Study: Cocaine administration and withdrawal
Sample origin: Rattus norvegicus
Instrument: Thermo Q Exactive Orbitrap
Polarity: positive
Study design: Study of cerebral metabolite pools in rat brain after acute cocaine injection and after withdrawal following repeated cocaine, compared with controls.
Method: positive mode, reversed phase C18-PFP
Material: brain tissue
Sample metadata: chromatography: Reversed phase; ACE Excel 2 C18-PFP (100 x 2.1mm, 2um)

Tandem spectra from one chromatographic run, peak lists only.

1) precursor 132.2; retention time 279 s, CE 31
86.1 (100)

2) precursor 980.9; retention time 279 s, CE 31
460.2 (42), 487.1 (36), 709.3 (36), 851.4 (64), 856.7 (33), 870.5 (47), 886.6 (87), 937.4 (79), 953.7 (62), 960.2 (42), 961.6 (66), 962.5 (100), 964.3 (51), 971.2 (53)

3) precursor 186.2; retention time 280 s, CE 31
110.1 (81), 123.2 (16), 126.1 (14), 139.2 (16), 140.1 (19), 141.1 (19), 143.1 (14), 154.1 (18), 155.0 (15), 157.1 (23), 158.2 (21), 167.1 (92), 168.3 (61), 169.1 (100)

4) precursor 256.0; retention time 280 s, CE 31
239.1 (100)

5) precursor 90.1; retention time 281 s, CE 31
57.1 (3), 58.1 (3), 61.3 (46), 62.1 (67), 72.1 (100), 73.3 (5), 74.1 (2)

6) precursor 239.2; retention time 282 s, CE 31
133.1 (21), 134.1 (3), 135.2 (2), 147.1 (100), 148.2 (14), 175.2 (93), 176.2 (13), 179.1 (2), 188.1 (6), 206.1 (2), 221.1 (20), 222.2 (3)

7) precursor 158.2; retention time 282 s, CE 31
57.1 (3), 102.1 (100), 103.2 (5), 116.2 (6), 158.1 (3)

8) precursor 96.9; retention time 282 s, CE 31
55.1 (80), 66.9 (4), 69.1 (84), 79.1 (100), 81.1 (4), 96.9 (5)

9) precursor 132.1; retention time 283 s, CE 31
86.1 (100)

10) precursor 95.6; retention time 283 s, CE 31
63.3 (11), 67.1 (100), 68.4 (10), 77.1 (7), 79.3 (3), 81.1 (4), 83.2 (9)

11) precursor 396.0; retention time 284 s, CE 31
153.1 (100), 166.1 (9), 212.1 (18), 261.0 (8), 264.3 (11), 264.9 (26), 349.1 (10), 350.1 (26), 351.3 (10), 363.1 (8), 365.1 (10), 377.0 (24), 378.1 (17), 379.0 (11)

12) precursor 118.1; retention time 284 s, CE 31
72.1 (100)

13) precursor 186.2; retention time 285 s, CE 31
110.1 (69), 123.1 (23), 126.2 (16), 139.2 (21), 141.1 (15), 143.1 (17), 149.2 (18), 153.1 (16), 154.0 (15), 157.0 (27), 167.1 (100), 168.3 (57), 169.1 (93), 170.1 (15)

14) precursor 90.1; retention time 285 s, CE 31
57.1 (5), 58.0 (4), 59.7 (2), 61.0 (19), 62.0 (64), 70.8 (3), 72.1 (100), 73.1 (4), 90.2 (6)

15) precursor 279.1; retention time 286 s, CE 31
201.1 (100), 202.0 (11), 204.9 (2), 219.1 (3), 279.1 (9)

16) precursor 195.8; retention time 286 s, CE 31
137.2 (5), 139.1 (4), 149.2 (7), 150.2 (6), 151.1 (31), 152.1 (4), 153.1 (5), 154.1 (6), 163.2 (39), 164.0 (100), 167.1 (7), 177.1 (25), 178.1 (18), 179.1 (6)

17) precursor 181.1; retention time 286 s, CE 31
132.4 (3), 133.2 (62), 134.1 (100), 135.1 (25), 149.0 (20), 152.1 (2), 161.0 (2), 162.0 (4), 163.1 (6)

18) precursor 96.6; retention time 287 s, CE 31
51.0 (2), 55.1 (96), 67.2 (10), 68.6 (13), 69.2 (92), 79.2 (100), 80.9 (3), 88.0 (4)

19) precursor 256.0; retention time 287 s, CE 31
88.1 (3), 127.1 (6), 183.1 (4), 223.1 (7), 237.1 (6), 239.1 (100)

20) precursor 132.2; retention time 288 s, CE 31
86.1 (100)

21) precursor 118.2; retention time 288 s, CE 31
72.1 (100)

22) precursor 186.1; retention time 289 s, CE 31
110.1 (53), 123.1 (17), 126.1 (10), 130.3 (21), 139.2 (21), 140.2 (11), 143.0 (12), 149.1 (13), 153.1 (15), 154.0 (11), 157.1 (12), 167.1 (100), 168.3 (48), 169.1 (73)

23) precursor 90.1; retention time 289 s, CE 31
57.3 (2), 58.3 (4), 60.7 (10), 61.9 (88), 72.1 (100), 73.1 (2), 74.1 (3), 90.2 (5)

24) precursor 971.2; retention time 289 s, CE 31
864.3 (44), 868.4 (23), 899.2 (23), 922.6 (58), 929.0 (83), 939.0 (34), 940.5 (60), 941.7 (27), 943.0 (22), 947.6 (37), 951.8 (58), 953.8 (100), 958.3 (42), 959.4 (25)

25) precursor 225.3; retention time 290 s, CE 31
83.1 (4), 100.1 (100), 101.2 (3), 133.2 (2), 143.2 (7), 197.0 (3), 207.1 (3)

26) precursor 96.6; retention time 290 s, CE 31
55.2 (81), 67.1 (4), 69.2 (87), 79.2 (100), 80.9 (4)

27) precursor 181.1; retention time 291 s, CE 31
132.1 (3), 133.1 (56), 134.1 (100), 135.1 (23), 148.9 (10), 160.9 (2), 162.0 (5), 163.1 (7)

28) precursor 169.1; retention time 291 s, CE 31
107.1 (3), 109.1 (4), 123.2 (7), 136.9 (100), 141.1 (16), 150.1 (46), 151.1 (61), 152.2 (2), 155.0 (3)

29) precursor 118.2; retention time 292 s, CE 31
72.1 (100)

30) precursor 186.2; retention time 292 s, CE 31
57.2 (39), 71.1 (52), 85.1 (33), 110.1 (82), 139.1 (18), 140.2 (17), 143.1 (14), 149.2 (14), 153.1 (31), 154.0 (12), 157.0 (20), 167.1 (100), 168.2 (44), 169.1 (57)

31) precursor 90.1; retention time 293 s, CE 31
57.2 (7), 58.2 (4), 60.6 (5), 61.9 (100), 72.1 (64), 73.2 (8), 90.3 (4)

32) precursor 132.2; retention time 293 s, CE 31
86.1 (100)

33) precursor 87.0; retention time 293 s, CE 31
55.1 (7), 59.2 (2), 69.2 (100)

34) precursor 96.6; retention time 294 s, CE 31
55.2 (66), 67.2 (9), 69.1 (100), 79.1 (46)

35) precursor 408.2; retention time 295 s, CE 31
265.0 (15), 281.0 (44), 283.1 (35), 335.2 (22), 363.2 (14), 375.2 (100), 376.2 (36), 377.2 (37), 378.9 (14), 389.2 (38), 390.3 (19), 391.2 (33), 392.6 (14), 393.2 (16)

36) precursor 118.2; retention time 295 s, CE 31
72.1 (100)

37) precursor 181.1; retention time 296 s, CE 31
132.2 (3), 133.1 (57), 134.1 (100), 135.1 (24), 149.1 (10), 161.0 (2), 162.1 (4), 163.1 (8)

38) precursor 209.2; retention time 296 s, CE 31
167.0 (3), 194.2 (100), 195.1 (12), 209.2 (59)

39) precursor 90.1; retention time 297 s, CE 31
58.1 (3), 60.7 (14), 61.4 (15), 62.1 (73), 72.1 (100), 90.2 (7)

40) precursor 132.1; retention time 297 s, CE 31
86.1 (100), 89.0 (2)

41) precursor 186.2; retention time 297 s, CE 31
110.1 (67), 123.2 (13), 126.1 (10), 135.2 (8), 139.1 (16), 140.1 (12), 143.1 (14), 149.1 (13), 153.1 (35), 154.1 (10), 157.0 (17), 167.1 (100), 168.2 (43), 169.1 (54)

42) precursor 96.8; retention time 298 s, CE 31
55.1 (84), 67.0 (7), 69.2 (100), 79.1 (94), 81.1 (2), 97.2 (8)

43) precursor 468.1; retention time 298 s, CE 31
393.3 (42), 406.3 (28), 421.1 (42), 422.7 (33), 423.9 (31), 435.0 (63), 436.0 (28), 437.2 (36), 439.1 (32), 440.6 (35), 449.2 (100), 450.3 (95), 451.2 (47), 458.6 (55)

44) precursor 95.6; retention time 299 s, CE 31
63.2 (14), 67.2 (100), 68.0 (26), 78.1 (7), 79.1 (21)

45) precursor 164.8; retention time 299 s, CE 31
118.0 (4), 132.0 (29), 133.0 (100), 134.0 (9)

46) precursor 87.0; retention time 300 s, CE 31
55.2 (45), 57.2 (4), 59.2 (3), 69.2 (100)

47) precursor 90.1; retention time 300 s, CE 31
58.2 (5), 59.7 (3), 60.7 (4), 61.9 (88), 72.1 (100), 73.0 (6), 90.0 (5)

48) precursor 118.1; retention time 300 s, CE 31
72.1 (100)

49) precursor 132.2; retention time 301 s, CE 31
86.2 (100)

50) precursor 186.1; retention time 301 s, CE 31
110.1 (70), 123.1 (16), 126.1 (11), 130.1 (31), 139.1 (13), 140.2 (12), 142.1 (11), 149.1 (15), 153.0 (38), 154.1 (16), 157.2 (16), 167.1 (100), 168.2 (44), 169.0 (52)

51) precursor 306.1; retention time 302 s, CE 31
145.2 (8), 216.6 (7), 271.3 (3), 288.9 (100)

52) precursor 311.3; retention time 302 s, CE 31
167.1 (22), 177.3 (38), 223.2 (14), 236.3 (14), 264.1 (14), 264.9 (16), 278.0 (12), 279.1 (33), 280.2 (20), 282.0 (14), 292.5 (27), 293.2 (100), 294.3 (36), 311.3 (45)

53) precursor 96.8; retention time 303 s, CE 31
55.1 (67), 67.2 (8), 69.1 (90), 79.1 (100), 97.0 (14)

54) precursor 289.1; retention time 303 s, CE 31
100.2 (3), 118.1 (12), 144.1 (10), 145.2 (3), 243.2 (3), 257.1 (3), 270.3 (100), 271.3 (22)

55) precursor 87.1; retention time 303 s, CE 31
55.1 (88), 57.1 (8), 59.1 (3), 69.1 (100)

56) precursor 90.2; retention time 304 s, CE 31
58.3 (3), 59.3 (4), 61.3 (51), 62.0 (72), 72.0 (100), 73.3 (5), 76.2 (3), 90.3 (3)

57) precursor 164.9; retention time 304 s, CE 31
132.0 (11), 133.1 (100), 134.0 (3)

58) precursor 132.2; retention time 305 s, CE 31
86.1 (100), 89.1 (2)

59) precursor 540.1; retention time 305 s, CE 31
465.3 (19), 479.6 (21), 483.4 (27), 493.1 (25), 495.3 (23), 506.0 (18), 507.2 (40), 508.5 (18), 509.3 (27), 510.9 (27), 521.4 (82), 523.1 (100), 524.0 (19), 528.1 (30)

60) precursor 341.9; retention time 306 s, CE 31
295.1 (3), 309.1 (3), 310.3 (3), 323.2 (3), 325.0 (100)
